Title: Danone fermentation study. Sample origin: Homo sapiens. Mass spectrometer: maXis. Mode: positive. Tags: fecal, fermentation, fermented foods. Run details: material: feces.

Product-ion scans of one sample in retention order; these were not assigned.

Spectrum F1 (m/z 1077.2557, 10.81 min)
| mz | RA |
| ----- | ----- |
| 1077.252 | 100 |
| 1075.721 | 49 |
| 1073.738 | 15 |
| 1073.266 | 11 |
| 1074.276 | 10 |
| 1074.762 | 10 |
| 1075.266 | 7 |
| 1053.225 | 6 |
| 853.595 | 6 |
| 1075.643 | 6 |
| 1052.745 | 5 |
| 117.083 | 4 |
| 1074.707 | 4 |
| 852.613 | 4 |
| 747.520 | 3 |
| 203.120 | 3 |
| 679.476 | 3 |
| 1053.735 | 3 |
| 200.130 | 3 |
| 596.391 | 3 |
| 99.079 | 3 |
| 314.214 | 3 |

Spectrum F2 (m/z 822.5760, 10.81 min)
| mz | RA |
| ----- | ----- |
| 822.570 | 100 |
| 820.237 | 34 |
| 820.568 | 31 |
| 820.914 | 29 |
| 821.063 | 14 |
| 818.584 | 9 |
| 819.268 | 9 |
| 820.493 | 8 |
| 803.229 | 7 |
| 683.514 | 7 |
| 820.048 | 7 |
| 806.895 | 7 |
| 802.896 | 7 |
| 819.598 | 7 |
| 81.031 | 6 |
| 507.561 | 6 |
| 505.369 | 6 |
| 652.735 | 6 |
| 775.530 | 5 |
| 186.127 | 5 |
| 699.465 | 5 |
| 117.090 | 5 |

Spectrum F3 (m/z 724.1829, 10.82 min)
| mz | RA |
| ----- | ----- |
| 685.437 | 100 |
| 724.182 | 55 |
| 87.043 | 49 |
| 721.508 | 36 |
| 722.507 | 23 |
| 117.089 | 21 |
| 447.292 | 21 |
| 81.031 | 20 |
| 175.134 | 19 |
| 302.203 | 18 |
| 99.080 | 18 |
| 283.267 | 17 |
| 371.239 | 17 |
| 215.145 | 17 |
| 267.179 | 17 |
| 157.121 | 16 |
| 686.437 | 16 |
| 438.284 | 15 |
| 720.521 | 15 |
| 496.328 | 14 |
| 496.842 | 14 |
| 467.314 | 14 |

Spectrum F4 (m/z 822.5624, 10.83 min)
| mz | RA |
| ----- | ----- |
| 822.565 | 100 |
| 820.585 | 30 |
| 820.918 | 24 |
| 819.906 | 17 |
| 820.470 | 11 |
| 438.301 | 10 |
| 670.453 | 9 |
| 820.242 | 9 |
| 818.924 | 9 |
| 117.089 | 9 |
| 683.497 | 8 |
| 820.167 | 8 |
| 818.582 | 8 |
| 819.465 | 8 |
| 87.043 | 7 |
| 389.264 | 7 |
| 447.306 | 7 |
| 821.051 | 7 |
| 353.883 | 6 |
| 463.367 | 6 |
| 554.378 | 6 |
| 583.893 | 6 |

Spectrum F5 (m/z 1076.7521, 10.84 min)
| mz | RA |
| ----- | ----- |
| 1076.747 | 100 |
| 1074.263 | 16 |
| 1074.753 | 14 |
| 1073.737 | 12 |
| 1073.250 | 11 |
| 912.617 | 6 |
| 480.323 | 5 |
| 679.461 | 5 |
| 973.684 | 5 |
| 1053.227 | 4 |
| 233.173 | 4 |
| 766.521 | 4 |
| 726.169 | 4 |
| 447.281 | 4 |
| 389.244 | 4 |
| 190.896 | 3 |
| 1053.733 | 3 |
| 988.634 | 3 |
| 1053.690 | 3 |
| 563.380 | 3 |
| 725.521 | 3 |
| 417.243 | 3 |

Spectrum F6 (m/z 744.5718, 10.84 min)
| mz | RA |
| ----- | ----- |
| 676.581 | 100 |
| 677.588 | 66 |
| 726.169 | 66 |
| 725.499 | 56 |
| 741.498 | 39 |
| 725.844 | 34 |
| 726.494 | 33 |
| 742.525 | 24 |
| 741.618 | 23 |
| 741.198 | 22 |
| 678.596 | 21 |
| 81.032 | 19 |
| 309.280 | 19 |
| 741.592 | 18 |
| 645.722 | 18 |
| 679.603 | 17 |
| 730.901 | 17 |
| 744.570 | 17 |
| 682.200 | 15 |
| 87.041 | 15 |
| 418.314 | 14 |
| 431.124 | 13 |

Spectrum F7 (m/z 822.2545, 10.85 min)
| mz | RA |
| ----- | ----- |
| 820.575 | 100 |
| 819.472 | 44 |
| 87.045 | 40 |
| 819.889 | 38 |
| 803.216 | 36 |
| 117.094 | 34 |
| 786.534 | 33 |
| 820.248 | 33 |
| 615.581 | 30 |
| 235.167 | 28 |
| 818.597 | 26 |
| 229.144 | 24 |
| 525.344 | 24 |
| 706.629 | 24 |
| 438.287 | 24 |
| 467.310 | 23 |
| 81.033 | 22 |
| 495.331 | 22 |
| 819.579 | 22 |
| 737.503 | 21 |
| 226.956 | 20 |
| 496.320 | 20 |

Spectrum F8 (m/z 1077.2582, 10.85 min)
| mz | RA |
| ----- | ----- |
| 1077.250 | 100 |
| 1075.724 | 36 |
| 1074.776 | 8 |
| 1074.281 | 8 |
| 1053.214 | 7 |
| 1073.238 | 7 |
| 87.044 | 6 |
| 505.336 | 5 |
| 1073.737 | 5 |
| 853.586 | 5 |
| 1075.255 | 4 |
| 952.228 | 4 |
| 1053.713 | 4 |
| 1052.725 | 4 |
| 1073.089 | 4 |
| 1075.141 | 4 |
| 407.059 | 3 |
| 1047.711 | 3 |
| 1075.343 | 3 |
| 99.080 | 3 |
| 708.452 | 3 |
| 935.274 | 3 |

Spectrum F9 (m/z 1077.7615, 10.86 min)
| mz | RA |
| ----- | ----- |
| 1077.758 | 100 |
| 1076.231 | 45 |
| 1075.733 | 39 |
| 1074.782 | 23 |
| 1074.250 | 18 |
| 1075.264 | 13 |
| 1073.762 | 9 |
| 1075.891 | 6 |
| 1075.842 | 5 |
| 87.041 | 5 |
| 99.081 | 5 |
| 1074.714 | 5 |
| 1068.120 | 4 |
| 679.456 | 4 |
| 621.417 | 4 |
| 1052.754 | 4 |
| 1075.026 | 4 |
| 175.131 | 4 |
| 1033.679 | 3 |
| 853.590 | 3 |
| 886.170 | 3 |
| 1027.746 | 3 |

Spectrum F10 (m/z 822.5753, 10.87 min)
| mz | RA |
| ----- | ----- |
| 822.570 | 100 |
| 820.566 | 16 |
| 820.933 | 12 |
| 820.231 | 10 |
| 821.046 | 9 |
| 819.883 | 8 |
| 117.091 | 6 |
| 819.591 | 6 |
| 371.243 | 6 |
| 314.234 | 5 |
| 487.338 | 5 |
| 616.566 | 5 |
| 621.415 | 5 |
| 325.226 | 5 |
| 803.220 | 5 |
| 820.109 | 5 |
| 737.530 | 4 |
| 790.777 | 4 |
| 87.044 | 4 |
| 525.354 | 4 |
| 615.591 | 4 |
| 798.547 | 4 |

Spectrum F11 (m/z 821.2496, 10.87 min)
| mz | RA |
| ----- | ----- |
| 821.242 | 100 |
| 496.337 | 43 |
| 117.090 | 39 |
| 819.487 | 34 |
| 438.288 | 29 |
| 818.073 | 28 |
| 815.234 | 28 |
| 298.206 | 26 |
| 818.591 | 26 |
| 818.921 | 26 |
| 817.545 | 25 |
| 226.952 | 24 |
| 802.232 | 24 |
| 409.776 | 24 |
| 505.331 | 24 |
| 816.640 | 23 |
| 218.924 | 22 |
| 615.585 | 22 |
| 679.467 | 21 |
| 479.999 | 21 |
| 620.890 | 21 |
| 616.588 | 20 |

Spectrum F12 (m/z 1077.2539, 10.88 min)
| mz | RA |
| ----- | ----- |
| 1077.248 | 100 |
| 1075.724 | 26 |
| 1074.772 | 16 |
| 1075.287 | 12 |
| 1074.284 | 11 |
| 1053.741 | 6 |
| 1075.079 | 5 |
| 1073.497 | 4 |
| 971.657 | 4 |
| 621.408 | 3 |
| 679.462 | 3 |
| 331.211 | 3 |
| 505.333 | 3 |
| 917.760 | 3 |
| 1074.085 | 3 |
| 125.071 | 3 |
| 215.146 | 3 |
| 795.546 | 3 |
| 874.086 | 3 |
| 1073.287 | 2 |
| 177.121 | 2 |
| 821.560 | 2 |

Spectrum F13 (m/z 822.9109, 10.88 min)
| mz | RA |
| ----- | ----- |
| 822.899 | 100 |
| 820.242 | 29 |
| 820.576 | 29 |
| 821.258 | 19 |
| 820.915 | 16 |
| 468.309 | 10 |
| 363.908 | 9 |
| 819.903 | 8 |
| 821.045 | 8 |
| 273.194 | 7 |
| 283.257 | 6 |
| 819.273 | 6 |
| 117.092 | 6 |
| 329.208 | 6 |
| 247.813 | 6 |
| 233.173 | 5 |
| 364.165 | 5 |
| 679.467 | 5 |
| 807.205 | 5 |
| 819.055 | 5 |
| 81.031 | 5 |
| 429.287 | 5 |

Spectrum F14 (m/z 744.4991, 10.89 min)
| mz | RA |
| ----- | ----- |
| 744.492 | 100 |
| 742.837 | 53 |
| 725.835 | 39 |
| 742.503 | 31 |
| 725.508 | 30 |
| 726.169 | 25 |
| 87.045 | 18 |
| 309.276 | 16 |
| 726.502 | 15 |
| 701.473 | 13 |
| 313.737 | 13 |
| 118.099 | 12 |
| 229.145 | 12 |
| 741.912 | 10 |
| 609.492 | 10 |
| 676.590 | 10 |
| 315.196 | 10 |
| 677.594 | 10 |
| 741.999 | 10 |
| 190.876 | 10 |
| 203.128 | 10 |
| 233.076 | 10 |

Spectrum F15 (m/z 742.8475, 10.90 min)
| mz | RA |
| ----- | ----- |
| 742.846 | 100 |
| 740.605 | 59 |
| 309.276 | 53 |
| 739.614 | 48 |
| 99.081 | 43 |
| 739.557 | 39 |
| 741.183 | 39 |
| 676.577 | 38 |
| 229.141 | 34 |
| 255.155 | 33 |
| 87.042 | 29 |
| 738.492 | 28 |
| 157.100 | 28 |
| 654.386 | 28 |
| 186.130 | 26 |
| 661.455 | 26 |
| 739.492 | 26 |
| 365.129 | 24 |
| 725.835 | 24 |
| 244.166 | 23 |
| 514.352 | 23 |
| 677.604 | 23 |

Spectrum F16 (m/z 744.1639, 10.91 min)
| mz | RA |
| ----- | ----- |
| 744.162 | 100 |
| 742.516 | 26 |
| 87.043 | 23 |
| 725.506 | 16 |
| 725.831 | 16 |
| 741.497 | 14 |
| 81.031 | 8 |
| 327.228 | 7 |
| 115.072 | 6 |
| 309.279 | 6 |
| 742.408 | 6 |
| 277.172 | 6 |
| 740.601 | 6 |
| 740.978 | 6 |
| 373.235 | 5 |
| 706.893 | 5 |
| 273.184 | 5 |
| 609.488 | 5 |
| 708.444 | 5 |
| 741.576 | 5 |
| 200.126 | 5 |
| 675.448 | 5 |

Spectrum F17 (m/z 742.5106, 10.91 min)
| mz | RA |
| ----- | ----- |
| 742.513 | 100 |
| 87.045 | 75 |
| 739.614 | 37 |
| 740.606 | 33 |
| 738.757 | 30 |
| 739.264 | 28 |
| 291.221 | 26 |
| 255.170 | 24 |
| 309.275 | 24 |
| 739.781 | 24 |
| 740.699 | 23 |
| 287.185 | 22 |
| 226.954 | 20 |
| 337.112 | 19 |
| 343.211 | 18 |
| 740.838 | 18 |
| 739.470 | 17 |
| 438.266 | 17 |
| 365.139 | 16 |
| 664.703 | 16 |
| 704.440 | 16 |

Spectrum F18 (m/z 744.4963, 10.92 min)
| mz | RA |
| ----- | ----- |
| 744.496 | 100 |
| 87.042 | 24 |
| 742.839 | 22 |
| 742.513 | 20 |
| 81.032 | 11 |
| 726.164 | 10 |
| 725.818 | 10 |
| 742.601 | 7 |
| 309.289 | 6 |
| 701.488 | 6 |
| 609.476 | 6 |
| 726.516 | 6 |
| 676.590 | 5 |
| 319.219 | 5 |
| 725.765 | 5 |
| 168.071 | 5 |
| 742.783 | 4 |
| 200.122 | 4 |
| 327.219 | 4 |
| 190.904 | 4 |
| 725.507 | 4 |
| 345.229 | 4 |

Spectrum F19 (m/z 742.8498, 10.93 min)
| mz | RA |
| ----- | ----- |
| 742.843 | 100 |
| 87.042 | 61 |
| 739.602 | 47 |
| 200.118 | 26 |
| 740.607 | 26 |
| 739.483 | 22 |
| 741.190 | 21 |
| 609.484 | 19 |
| 81.032 | 18 |
| 226.947 | 17 |
| 740.166 | 16 |
| 738.763 | 15 |
| 729.499 | 14 |
| 738.985 | 14 |
| 309.277 | 14 |
| 417.241 | 13 |
| 101.095 | 12 |
| 175.134 | 12 |
| 337.102 | 12 |
| 233.173 | 12 |
| 487.318 | 12 |
| 704.456 | 12 |

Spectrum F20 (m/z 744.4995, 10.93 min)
| mz | RA |
| ----- | ----- |
| 744.502 | 100 |
| 742.839 | 28 |
| 742.505 | 22 |
| 87.044 | 21 |
| 725.495 | 15 |
| 725.829 | 10 |
| 726.158 | 9 |
| 741.502 | 8 |
| 200.122 | 8 |
| 81.034 | 7 |
| 258.170 | 7 |
| 741.618 | 7 |
| 99.079 | 7 |
| 545.365 | 4 |
| 740.852 | 4 |
| 233.177 | 4 |
| 229.140 | 4 |
| 742.977 | 4 |
| 293.198 | 3 |
| 476.306 | 3 |
| 741.956 | 3 |
| 726.513 | 3 |

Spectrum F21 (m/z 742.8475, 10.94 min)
| mz | RA |
| ----- | ----- |
| 742.847 | 100 |
| 741.197 | 59 |
| 739.599 | 58 |
| 87.043 | 29 |
| 725.827 | 25 |
| 740.875 | 21 |
| 229.138 | 21 |
| 115.076 | 20 |
| 341.195 | 20 |
| 295.867 | 19 |
| 226.953 | 18 |
| 345.731 | 18 |
| 739.472 | 16 |
| 429.272 | 15 |
| 615.583 | 15 |
| 337.112 | 15 |
| 200.118 | 15 |
| 725.528 | 15 |
| 431.264 | 14 |
| 704.975 | 14 |
| 741.132 | 13 |
| 261.172 | 13 |

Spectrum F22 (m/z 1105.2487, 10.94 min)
| mz | RA |
| ----- | ----- |
| 1105.249 | 100 |
| 1103.272 | 18 |
| 1102.763 | 13 |
| 337.100 | 12 |
| 1081.740 | 12 |
| 226.954 | 12 |
| 430.914 | 10 |
| 726.199 | 10 |
| 1102.267 | 10 |
| 1082.745 | 9 |
| 827.541 | 8 |
| 1076.730 | 8 |
| 509.310 | 8 |
| 81.031 | 7 |
| 709.997 | 7 |
| 817.169 | 7 |
| 995.102 | 7 |
| 1056.715 | 7 |
| 591.333 | 7 |
| 602.878 | 7 |
| 968.080 | 7 |
| 396.075 | 7 |

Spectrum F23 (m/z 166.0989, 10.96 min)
| mz | RA |
| ----- | ----- |
| 166.098 | 100 |
| 124.086 | 96 |
| 125.069 | 9 |
| 148.082 | 7 |
| 125.089 | 4 |
| 124.152 | 4 |
| 84.081 | 4 |
| 84.042 | 3 |

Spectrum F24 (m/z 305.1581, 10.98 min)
| mz | RA |
| ----- | ----- |
| 305.157 | 100 |
| 303.141 | 9 |
| 136.984 | 3 |
| 297.868 | 3 |
| 276.827 | 2 |
| 289.267 | 2 |
| 177.006 | 2 |
| 212.212 | 2 |
| 228.213 | 2 |
| 277.175 | 2 |
| 303.181 | 2 |
| 91.054 | 2 |
| 90.969 | 2 |
| 113.055 | 1 |
| 270.984 | 1 |

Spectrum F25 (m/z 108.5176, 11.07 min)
| mz | RA |
| ----- | ----- |
| 97.009 | 100 |
| 88.005 | 67 |
| 106.016 | 66 |
| 87.005 | 51 |
| 98.010 | 28 |
| 100.011 | 25 |
| 85.005 | 11 |

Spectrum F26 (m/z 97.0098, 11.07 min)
| mz | RA |
| ----- | ----- |
| 97.010 | 100 |
| 88.008 | 10 |
| 87.006 | 10 |
| 80.972 | 5 |
| 90.942 | 5 |

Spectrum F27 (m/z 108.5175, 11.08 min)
| mz | RA |
| ----- | ----- |
| 87.005 | 100 |
| 106.013 | 67 |
| 96.009 | 61 |
| 98.013 | 43 |
| 104.020 | 20 |
| 97.950 | 15 |
| 97.008 | 14 |
| 98.961 | 13 |
| 106.924 | 13 |
| 95.011 | 12 |
| 90.903 | 12 |
| 94.008 | 11 |
| 107.017 | 10 |
| 85.006 | 10 |
| 88.005 | 10 |

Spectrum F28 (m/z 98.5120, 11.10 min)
| mz | RA |
| ----- | ----- |
| 87.004 | 100 |
| 96.009 | 78 |
| 97.009 | 42 |
| 88.005 | 21 |
| 90.950 | 11 |
| 95.012 | 8 |
| 89.001 | 6 |
| 77.999 | 6 |
| 80.973 | 4 |
| 77.942 | 3 |
| 80.940 | 3 |
| 86.008 | 2 |

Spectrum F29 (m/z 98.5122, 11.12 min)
| mz | RA |
| ----- | ----- |
| 96.009 | 100 |
| 87.004 | 88 |
| 97.010 | 37 |
| 90.947 | 9 |
| 89.003 | 4 |
| 77.997 | 4 |
| 86.006 | 2 |
| 88.948 | 2 |
| 88.005 | 2 |
| 87.124 | 2 |

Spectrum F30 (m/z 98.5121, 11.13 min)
| mz | RA |
| ----- | ----- |
| 87.005 | 100 |
| 96.009 | 96 |
| 97.009 | 35 |
| 90.949 | 8 |
| 88.007 | 8 |
| 95.008 | 4 |
| 89.963 | 3 |
| 83.998 | 3 |
| 86.982 | 3 |
| 86.007 | 3 |
| 77.999 | 3 |
| 86.962 | 2 |

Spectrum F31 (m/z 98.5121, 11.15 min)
| mz | RA |
| ----- | ----- |
| 96.010 | 100 |
| 87.004 | 81 |
| 97.009 | 28 |
| 90.948 | 6 |
| 77.998 | 5 |
| 86.006 | 4 |
| 95.012 | 3 |
| 80.974 | 2 |
| 95.980 | 2 |

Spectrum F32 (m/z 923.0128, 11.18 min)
| mz | RA |
| ----- | ----- |
| 923.012 | 100 |
| 789.991 | 53 |
| 677.975 | 39 |
| 247.932 | 21 |
| 565.963 | 17 |
| 321.929 | 12 |
| 545.954 | 10 |
| 453.950 | 9 |
| 678.980 | 9 |
| 657.972 | 8 |
| 319.934 | 6 |
| 791.001 | 6 |
| 245.941 | 6 |
| 250.912 | 6 |
| 433.943 | 6 |
| 299.928 | 5 |
| 675.968 | 5 |
| 339.938 | 5 |
| 543.953 | 4 |
| 451.957 | 4 |
| 563.970 | 4 |
| 229.922 | 4 |

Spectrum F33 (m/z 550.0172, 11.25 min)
| mz | RA |
| ----- | ----- |
| 526.995 | 100 |
| 527.498 | 33 |
| 133.969 | 19 |
| 115.960 | 16 |
| 527.991 | 14 |
| 247.930 | 9 |
| 536.995 | 8 |
| 525.995 | 7 |
| 537.999 | 7 |
| 538.496 | 6 |
| 321.922 | 5 |
| 151.979 | 5 |
| 526.494 | 4 |
| 268.923 | 4 |
| 528.248 | 4 |
| 537.496 | 4 |
| 528.488 | 4 |
| 416.115 | 3 |
| 332.783 | 3 |
| 254.963 | 3 |
| 327.854 | 3 |
| 363.713 | 3 |

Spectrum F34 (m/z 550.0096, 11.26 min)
| mz | RA |
| ----- | ----- |
| 526.995 | 100 |
| 527.490 | 15 |
| 115.959 | 12 |
| 151.984 | 12 |
| 247.931 | 10 |
| 507.786 | 10 |
| 133.972 | 9 |
| 527.998 | 9 |
| 536.989 | 9 |
| 538.983 | 8 |
| 166.026 | 7 |
| 321.924 | 7 |
| 509.439 | 6 |
| 472.747 | 6 |
| 537.504 | 5 |
| 408.695 | 5 |
| 433.943 | 5 |
| 481.992 | 5 |
| 515.494 | 5 |
| 299.099 | 5 |
| 526.132 | 5 |
| 409.356 | 4 |

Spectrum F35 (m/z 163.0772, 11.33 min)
| mz | RA |
| ----- | ----- |
| 163.078 | 100 |
| 105.034 | 43 |
| 139.983 | 17 |
| 117.980 | 12 |
| 97.969 | 11 |
| 107.070 | 7 |
| 160.978 | 7 |
| 117.958 | 6 |
| 126.974 | 5 |
| 129.971 | 5 |
| 118.964 | 5 |
| 141.963 | 5 |
| 153.995 | 5 |
| 133.099 | 4 |
| 148.958 | 4 |
| 155.979 | 3 |

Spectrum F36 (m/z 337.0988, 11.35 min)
| mz | RA |
| ----- | ----- |
| 330.846 | 100 |
| 98.983 | 40 |
| 250.880 | 30 |
| 312.840 | 28 |
| 268.889 | 22 |
| 232.870 | 14 |
| 314.866 | 11 |
| 285.896 | 10 |
| 179.055 | 10 |
| 279.890 | 10 |
| 242.863 | 9 |
| 280.877 | 9 |
| 257.900 | 9 |
| 329.850 | 9 |
| 118.922 | 8 |
| 281.877 | 8 |
| 292.878 | 7 |
| 314.213 | 7 |
| 332.833 | 7 |
| 278.945 | 7 |
| 326.384 | 7 |
| 249.884 | 7 |

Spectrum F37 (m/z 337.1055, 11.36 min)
| mz | RA |
| ----- | ----- |
| 337.104 | 100 |
| 330.847 | 10 |
| 98.983 | 4 |
| 312.837 | 4 |
| 268.892 | 2 |
| 301.904 | 2 |
| 105.035 | 2 |
| 232.874 | 2 |
| 294.831 | 2 |
| 289.890 | 2 |
| 267.862 | 2 |
| 327.973 | 2 |
| 252.862 | 1 |
| 284.879 | 1 |
| 297.057 | 1 |
| 250.881 | 1 |
| 313.064 | 1 |
| 335.178 | 1 |
| 254.036 | 1 |
| 118.920 | 1 |
| 270.931 | 1 |
| 313.040 | 1 |

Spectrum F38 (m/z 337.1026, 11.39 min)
| mz | RA |
| ----- | ----- |
| 337.105 | 100 |
| 330.849 | 12 |
| 98.982 | 3 |
| 332.875 | 2 |
| 242.865 | 2 |
| 312.855 | 2 |
| 288.906 | 2 |
| 312.833 | 2 |
| 268.893 | 1 |
| 253.082 | 1 |
| 335.178 | 1 |
| 316.205 | 1 |
| 294.856 | 1 |
| 306.861 | 1 |
| 250.881 | 1 |
| 327.093 | 1 |
| 193.915 | 1 |
| 301.901 | 1 |
| 314.870 | 1 |
| 302.888 | 1 |
| 269.856 | 1 |
| 285.899 | 1 |

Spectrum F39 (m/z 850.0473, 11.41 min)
| mz | RA |
| ----- | ----- |
| 807.995 | 100 |
| 850.049 | 37 |
| 245.938 | 13 |
| 808.996 | 9 |
| 543.957 | 8 |
| 737.663 | 8 |
| 703.774 | 5 |
| 209.147 | 5 |
| 535.661 | 5 |
| 234.962 | 5 |
| 322.939 | 5 |
| 164.079 | 5 |
| 193.088 | 5 |
| 246.925 | 5 |
| 655.982 | 5 |
| 782.190 | 4 |
| 124.983 | 4 |
| 320.741 | 4 |
| 752.721 | 4 |
| 292.925 | 4 |
| 808.860 | 4 |
| 137.100 | 4 |

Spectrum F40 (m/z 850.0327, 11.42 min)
| mz | RA |
| ----- | ----- |
| 807.999 | 100 |
| 850.044 | 50 |
| 809.001 | 35 |
| 675.973 | 16 |
| 706.356 | 9 |
| 687.531 | 7 |
| 175.006 | 6 |
| 552.669 | 6 |
| 773.052 | 6 |
| 254.979 | 6 |
| 676.972 | 6 |
| 786.310 | 6 |
| 809.633 | 6 |
| 607.433 | 6 |
| 212.918 | 5 |
| 810.000 | 5 |
| 500.920 | 5 |
| 655.958 | 5 |
| 246.926 | 5 |
| 640.764 | 5 |
| 175.988 | 5 |
| 697.003 | 5 |

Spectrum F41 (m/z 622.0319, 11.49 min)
| mz | RA |
| ----- | ----- |
| 622.028 | 100 |
| 105.031 | 13 |
| 540.005 | 11 |
| 331.956 | 10 |
| 272.938 | 9 |
| 467.012 | 7 |
| 620.449 | 7 |
| 168.010 | 7 |
| 188.008 | 7 |
| 245.916 | 6 |
| 455.978 | 6 |
| 507.222 | 6 |
| 567.730 | 6 |
| 602.741 | 6 |
| 149.065 | 6 |
| 581.164 | 6 |
| 299.061 | 5 |
| 417.922 | 5 |
| 477.979 | 5 |
| 337.106 | 5 |
| 402.710 | 5 |
| 548.753 | 5 |

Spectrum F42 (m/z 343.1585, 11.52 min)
| mz | RA |
| ----- | ----- |
| 163.076 | 100 |
| 105.032 | 33 |
| 164.079 | 12 |
| 318.894 | 6 |
| 305.803 | 5 |
| 249.065 | 5 |
| 286.870 | 4 |
| 265.868 | 4 |
| 308.854 | 4 |
| 311.350 | 4 |
| 256.891 | 4 |
| 276.904 | 4 |
| 292.897 | 4 |
| 265.022 | 4 |
| 296.875 | 4 |
| 304.060 | 4 |
| 323.128 | 4 |
| 149.062 | 3 |
| 298.921 | 3 |
| 320.953 | 3 |
| 318.858 | 3 |
| 268.871 | 3 |

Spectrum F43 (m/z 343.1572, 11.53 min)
| mz | RA |
| ----- | ----- |
| 163.076 | 100 |
| 164.079 | 21 |
| 105.034 | 20 |
| 163.050 | 7 |
| 319.881 | 5 |
| 244.949 | 3 |
| 328.868 | 3 |
| 300.889 | 3 |
| 317.889 | 3 |
| 247.881 | 3 |
| 318.896 | 2 |
| 285.042 | 2 |
| 341.365 | 2 |

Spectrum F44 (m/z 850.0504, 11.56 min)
| mz | RA |
| ----- | ----- |
| 808.000 | 100 |
| 808.995 | 27 |
| 850.045 | 19 |
| 543.960 | 17 |
| 328.971 | 12 |
| 675.977 | 11 |
| 802.829 | 10 |
| 543.670 | 9 |
| 175.985 | 8 |
| 523.967 | 8 |
| 247.930 | 8 |
| 451.963 | 8 |
| 718.733 | 7 |
| 670.695 | 7 |
| 591.988 | 7 |
| 807.879 | 7 |
| 592.611 | 7 |
| 276.173 | 6 |
| 368.865 | 6 |
| 471.973 | 6 |
| 650.232 | 6 |
| 808.667 | 6 |

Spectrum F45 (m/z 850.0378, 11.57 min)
| mz | RA |
| ----- | ----- |
| 808.006 | 100 |
| 850.046 | 44 |
| 809.005 | 21 |
| 675.984 | 20 |
| 553.116 | 9 |
| 810.005 | 8 |
| 776.390 | 8 |
| 344.937 | 7 |
| 771.625 | 7 |
| 788.983 | 7 |
| 117.099 | 7 |
| 809.960 | 6 |
| 359.944 | 6 |
| 387.877 | 6 |
| 472.774 | 6 |
| 602.719 | 6 |
| 196.100 | 6 |
| 388.980 | 6 |
| 411.932 | 6 |
| 559.632 | 6 |
| 742.411 | 6 |
| 808.592 | 6 |

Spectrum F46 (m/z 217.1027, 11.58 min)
| mz | RA |
| ----- | ----- |
| 217.104 | 100 |
| 105.033 | 47 |
| 154.940 | 16 |
| 215.027 | 15 |
| 199.956 | 14 |
| 195.056 | 14 |
| 186.175 | 11 |
| 195.967 | 11 |
| 145.062 | 10 |
| 197.013 | 10 |
| 212.973 | 9 |
| 142.963 | 8 |
| 215.003 | 8 |
| 168.974 | 8 |
| 143.087 | 7 |
| 209.936 | 7 |
| 131.971 | 7 |
| 162.993 | 7 |
| 176.975 | 7 |
| 106.035 | 6 |
| 210.991 | 6 |
| 190.964 | 6 |

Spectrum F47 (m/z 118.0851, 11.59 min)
| mz | RA |
| ----- | ----- |
| 118.087 | 100 |
| 105.014 | 18 |
| 94.014 | 10 |
| 75.946 | 8 |
| 85.945 | 6 |
| 76.932 | 6 |

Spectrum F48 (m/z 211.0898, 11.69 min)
| mz | RA |
| ----- | ----- |
| 149.061 | 100 |
| 105.034 | 26 |
| 150.064 | 14 |
| 149.036 | 14 |
| 193.926 | 9 |
| 144.066 | 8 |
| 205.932 | 7 |
| 188.925 | 7 |
| 181.984 | 7 |
| 208.153 | 6 |
| 206.946 | 6 |
| 207.964 | 5 |
| 165.957 | 5 |
| 167.953 | 4 |
| 175.097 | 4 |
| 143.995 | 4 |
| 184.097 | 4 |
| 199.062 | 4 |
| 188.969 | 4 |
| 190.928 | 4 |
| 107.041 | 3 |
| 123.043 | 3 |

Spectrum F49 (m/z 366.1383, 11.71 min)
| mz | RA |
| ----- | ----- |
| 366.142 | 100 |
| 238.938 | 21 |
| 341.033 | 21 |
| 298.879 | 19 |
| 306.836 | 19 |
| 285.868 | 17 |
| 267.874 | 16 |
| 99.115 | 15 |
| 105.030 | 15 |
| 116.990 | 14 |
| 310.851 | 14 |
| 346.799 | 14 |
| 252.919 | 14 |
| 327.171 | 14 |
| 337.208 | 14 |
| 139.147 | 13 |
| 257.956 | 13 |
| 315.886 | 13 |
| 149.026 | 12 |
| 319.035 | 12 |
| 320.347 | 12 |
| 336.881 | 12 |

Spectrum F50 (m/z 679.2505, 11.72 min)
| mz | RA |
| ----- | ----- |
| 365.138 | 100 |
| 337.104 | 64 |
| 367.141 | 11 |
| 218.159 | 9 |
| 163.068 | 8 |
| 598.940 | 7 |
| 360.804 | 7 |
| 420.790 | 7 |
| 338.110 | 7 |
| 652.039 | 7 |
| 282.117 | 6 |
| 616.151 | 6 |
| 551.738 | 5 |
| 510.969 | 5 |
| 365.688 | 5 |
| 432.792 | 5 |
| 486.858 | 5 |
| 417.072 | 5 |
| 419.725 | 5 |
| 544.832 | 5 |
| 338.871 | 5 |
| 502.171 | 4 |

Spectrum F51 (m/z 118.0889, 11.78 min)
| mz | RA |
| ----- | ----- |
| 118.086 | 100 |
| 113.018 | 12 |
| 97.026 | 10 |
| 94.943 | 9 |

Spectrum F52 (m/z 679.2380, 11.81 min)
| mz | RA |
| ----- | ----- |
| 365.135 | 100 |
| 337.100 | 57 |
| 366.141 | 28 |
| 338.110 | 24 |
| 149.064 | 13 |
| 181.198 | 11 |
| 415.769 | 9 |
| 558.217 | 8 |
| 366.811 | 8 |
| 446.908 | 7 |
| 516.403 | 7 |
| 637.537 | 7 |
| 607.409 | 7 |
| 432.264 | 6 |
| 469.697 | 6 |
| 630.019 | 6 |
| 564.872 | 6 |
| 635.668 | 6 |
| 376.800 | 6 |
| 510.201 | 6 |
| 588.615 | 6 |
| 337.715 | 6 |

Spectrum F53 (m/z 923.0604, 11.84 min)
| mz | RA |
| ----- | ----- |
| 789.990 | 100 |
| 677.977 | 75 |
| 565.965 | 38 |
| 247.932 | 37 |
| 321.929 | 24 |
| 453.949 | 19 |
| 790.995 | 18 |
| 545.959 | 15 |
| 319.932 | 14 |
| 678.973 | 14 |
| 431.946 | 12 |
| 433.946 | 11 |
| 566.950 | 10 |
| 807.995 | 10 |
| 245.937 | 10 |
| 229.921 | 9 |
| 250.911 | 9 |
| 657.968 | 8 |
| 236.959 | 8 |
| 341.934 | 8 |
| 675.982 | 8 |
| 451.954 | 7 |

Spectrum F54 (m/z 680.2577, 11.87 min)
| mz | RA |
| ----- | ----- |
| 365.138 | 100 |
| 337.106 | 50 |
| 366.136 | 15 |
| 338.101 | 12 |
| 599.338 | 8 |
| 651.844 | 8 |
| 408.861 | 7 |
| 83.086 | 7 |
| 432.175 | 7 |
| 447.456 | 7 |
| 488.953 | 7 |
| 509.161 | 6 |
| 549.148 | 6 |
| 504.929 | 6 |
| 524.861 | 6 |
| 573.684 | 6 |
| 554.671 | 6 |
| 404.823 | 5 |
| 517.693 | 5 |
| 552.723 | 5 |
| 573.811 | 5 |
| 626.223 | 5 |

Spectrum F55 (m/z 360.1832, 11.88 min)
| mz | RA |
| ----- | ----- |
| 163.076 | 100 |
| 105.032 | 22 |
| 164.078 | 15 |
| 267.877 | 9 |
| 314.872 | 8 |
| 319.871 | 7 |
| 292.908 | 6 |
| 290.868 | 6 |
| 185.134 | 6 |
| 275.880 | 5 |
| 338.848 | 5 |
| 157.059 | 5 |
| 263.886 | 5 |
| 313.208 | 5 |
| 116.962 | 5 |
| 289.133 | 5 |
| 318.909 | 4 |
| 164.914 | 4 |
| 356.855 | 4 |
| 254.012 | 4 |
| 340.854 | 4 |
| 343.161 | 4 |

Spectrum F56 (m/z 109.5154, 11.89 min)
| mz | RA |
| ----- | ----- |
| 87.004 | 100 |
| 96.010 | 67 |
| 95.010 | 18 |
| 105.021 | 15 |
| 94.895 | 6 |
| 78.002 | 6 |
| 87.957 | 6 |
| 99.949 | 5 |
| 87.035 | 5 |
| 88.004 | 5 |
| 97.010 | 4 |
| 99.014 | 4 |
| 74.938 | 3 |
| 90.948 | 3 |
| 98.909 | 3 |
| 105.911 | 3 |

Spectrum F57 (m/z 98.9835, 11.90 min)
| mz | RA |
| ----- | ----- |
| 98.984 | 100 |
| 96.009 | 14 |
| 87.004 | 11 |
| 77.951 | 4 |
| 88.023 | 3 |
| 90.943 | 2 |
| 79.021 | 2 |

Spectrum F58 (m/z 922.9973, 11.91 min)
| mz | RA |
| ----- | ----- |
| 789.990 | 100 |
| 677.977 | 59 |
| 565.962 | 35 |
| 453.950 | 29 |
| 321.927 | 27 |
| 247.933 | 22 |
| 790.984 | 17 |
| 433.945 | 17 |
| 245.938 | 14 |
| 319.934 | 14 |
| 678.971 | 13 |
| 657.970 | 11 |
| 250.913 | 11 |
| 341.934 | 10 |
| 545.955 | 10 |
| 229.924 | 8 |
| 299.927 | 8 |
| 675.977 | 8 |
| 451.949 | 7 |
| 175.991 | 7 |
| 320.919 | 6 |
| 431.948 | 6 |

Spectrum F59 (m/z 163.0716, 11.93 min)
| mz | RA |
| ----- | ----- |
| 105.033 | 100 |
| 148.011 | 22 |
| 160.002 | 21 |
| 84.959 | 20 |
| 77.035 | 10 |
| 117.935 | 9 |
| 145.948 | 9 |

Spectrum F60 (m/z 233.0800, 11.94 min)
| mz | RA |
| ----- | ----- |
| 233.079 | 100 |
| 211.942 | 24 |
| 210.935 | 15 |
| 215.023 | 12 |
| 188.924 | 10 |
| 105.035 | 9 |
| 186.944 | 9 |
| 137.099 | 6 |
| 209.929 | 5 |
| 175.897 | 5 |
| 168.920 | 5 |
| 215.003 | 4 |
| 207.051 | 4 |
| 209.055 | 4 |
